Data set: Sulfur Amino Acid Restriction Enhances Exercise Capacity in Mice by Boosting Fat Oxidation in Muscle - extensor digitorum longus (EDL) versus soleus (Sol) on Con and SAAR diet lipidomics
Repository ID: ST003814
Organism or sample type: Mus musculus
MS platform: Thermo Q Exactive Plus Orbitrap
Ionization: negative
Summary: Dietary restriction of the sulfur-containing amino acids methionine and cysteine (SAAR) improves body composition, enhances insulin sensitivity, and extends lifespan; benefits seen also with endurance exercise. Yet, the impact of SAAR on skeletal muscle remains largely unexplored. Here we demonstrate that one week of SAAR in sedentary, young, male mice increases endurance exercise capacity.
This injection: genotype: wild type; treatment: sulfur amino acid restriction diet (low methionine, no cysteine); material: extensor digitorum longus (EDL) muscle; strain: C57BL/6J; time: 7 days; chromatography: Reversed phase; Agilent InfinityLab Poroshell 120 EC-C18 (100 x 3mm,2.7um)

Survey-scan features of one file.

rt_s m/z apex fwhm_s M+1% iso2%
479 437.255 1.2e5 14 - -
480 476.338 2.5e5 13 - -
480 594.342 2.5e5 10 - -
480 710.389 2.2e5 10 - -
480 255.139 1.8e5 11 - -
480 359.223 1.7e5 71 - -
480 259.170 1.2e5 10 - -
482 343.170 6.8e5 11 26 -
482 484.363 5.5e5 10 30 -
482 992.535 5.2e5 45 61 -
482 399.215 4.6e5 13 - -
482 628.361 1.8e5 18 - -
482 726.420 1.6e5 20 - -
482 734.425 1.5e5 11 - -
482 357.149 1.4e5 11 - -
482 361.203 1.3e5 14 - -
483 341.213 8.6e5 10 23 -
483 281.132 7.3e5 10 17 29
483 604.362 3.4e5 20 37 -
483 670.394 2.2e5 13 42 -
483 974.524 1.8e5 24 - -
483 417.211 1.7e5 32 - -
483 656.379 1.6e5 18 - -
483 386.263 1.1e5 8 - -
485 381.301 9.4e5 18 29 -
485 293.212 7.8e5 49 19 -
485 638.369 5.1e5 20 43 -
485 327.160 4.8e5 11 - -
485 812.545 3.5e5 10 38 -
485 612.307 1.7e5 11 - -
485 528.274 1.7e5 8 - -
485 597.438 1.7e5 80 - -
485 922.456 1.6e5 24 - -
485 488.323 1.6e5 28 - -
485 834.531 1.6e5 8 - -
485 735.432 1.5e5 7 - -
485 461.304 1.2e5 13 - -
486 530.302 1.1e6 13 25 31
486 689.427 5.4e5 10 40 -
486 525.380 4.9e5 33 34 -
486 540.331 4.0e5 10 - -
486 457.366 4.0e5 8 - -
486 557.320 2.9e5 13 - -
486 465.358 2.7e5 24 - -
486 554.760 2.7e5 13 - -
486 792.576 1.8e5 11 - -
486 493.354 1.5e5 67 - -
486 528.355 1.4e5 7 - -
487 279.197 4.0e5 52 - -
487 306.216 3.3e5 46 - -
487 553.923 2.9e5 7 - -
487 890.467 2.4e5 38 - -
487 327.291 2.4e5 15 - -
487 718.353 2.3e5 13 - -
487 764.545 1.9e5 11 - -
487 810.529 1.7e5 10 - -
487 281.191 1.7e5 7 - -
487 794.591 1.6e5 8 - -
489 328.200 6.6e5 11 - -
489 739.384 5.8e5 11 42 35
489 377.270 3.4e5 20 - -
489 509.385 2.8e5 81 33 -
489 976.540 2.6e5 43 48 -
489 652.383 2.3e5 11 - -
489 353.215 1.7e5 35 - -
489 497.319 1.7e5 6 - -
489 352.229 1.7e5 6 - -
489 468.089 1.2e5 6 - -
490 355.228 3.3e5 26 - -
490 766.403 2.8e5 11 62 -
490 569.443 1.4e5 90 - -
490 389.270 1.3e5 97 - -
490 624.353 1.3e5 15 - -
490 343.266 1.2e5 25 - -
492 508.260 9.8e5 10 32 -
492 395.317 9.7e5 28 - -
492 236.988 6.0e5 13 - -
492 393.301 3.1e5 45 - -
492 390.268 2.5e5 8 - -
492 752.488 2.4e5 8 - -
492 698.426 1.5e5 21 - -
492 891.470 1.2e5 39 - -
493 489.278 9.5e5 11 33 -
493 721.373 5.8e5 10 44 -
493 238.985 3.8e5 11 - -
493 358.239 2.0e5 10 - -
493 231.139 1.7e5 11 - -
493 479.374 1.4e5 64 - -
493 731.401 1.2e5 7 - -
494 339.158 8.1e5 11 22 -
494 748.392 3.4e5 11 - -
494 536.300 2.1e5 17 52 -
494 906.462 1.6e5 32 - -
494 361.239 1.5e5 72 - -
496 355.286 6.7e5 18 23 -
496 439.343 4.5e5 40 34 -
496 688.415 3.6e5 28 - -
496 591.294 2.6e5 10 - -
496 413.195 2.3e5 11 - -
496 711.373 1.6e5 6 - -
